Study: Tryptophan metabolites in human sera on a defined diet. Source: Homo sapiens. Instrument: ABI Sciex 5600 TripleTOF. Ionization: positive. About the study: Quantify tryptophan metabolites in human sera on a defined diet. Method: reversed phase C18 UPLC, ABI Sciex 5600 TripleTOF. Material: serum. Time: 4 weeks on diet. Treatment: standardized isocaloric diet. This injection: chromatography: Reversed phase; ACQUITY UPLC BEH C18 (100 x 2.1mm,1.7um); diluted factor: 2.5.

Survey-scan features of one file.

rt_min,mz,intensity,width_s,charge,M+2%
8.05,203.073,3.3e2,16,-,-
8.05,400.341,1.8e2,14,-,-
8.05,133.942,8.2e1,23,-,-
8.05,75.950,6.8e1,48,-,-
8.09,244.067,1.1e2,21,-,-
8.13,227.154,3.6e2,16,-,-
8.13,151.090,2.1e2,14,-,-
8.13,275.922,1.4e2,28,-,-
8.13,171.098,1.2e2,18,-,-
8.13,112.085,8.6e1,32,-,-
8.13,178.141,8.1e1,34,-,-
8.17,153.143,1.2e3,14,-,-
8.17,312.254,9.7e2,18,-,-
8.17,135.130,6.6e2,9,-,-
8.17,267.152,5.4e2,23,-,-
8.17,163.128,3.1e2,11,-,-
8.17,181.142,2.8e2,11,-,-
8.17,261.161,2.0e2,16,-,-
8.17,195.142,1.0e2,7,-,-
8.20,220.155,8.4e2,9,-,-
8.20,222.172,3.9e2,16,-,-
8.20,256.220,2.9e2,11,-,-
8.20,139.089,2.0e2,9,-,-
8.20,302.234,1.9e2,9,-,-
8.20,151.937,1.3e2,30,-,-
8.20,241.174,1.0e2,21,-,-
8.20,193.937,9.7e1,16,-,-
8.20,154.106,9.5e1,9,-,-
8.20,184.904,9.3e1,16,-,-
8.20,148.107,8.1e1,18,-,-
8.20,255.261,7.4e1,18,-,-
8.20,177.075,7.4e1,23,-,-
8.20,197.937,6.3e1,11,-,-
8.24,196.906,6.4e1,14,-,-
8.24,133.115,6.0e1,14,-,-
8.28,327.217,3.4e2,9,-,-
8.28,237.138,2.7e2,16,-,-
8.28,197.138,2.7e2,25,-,-
8.28,142.136,6.4e1,18,-,-
8.32,299.175,9.6e2,12,-,-
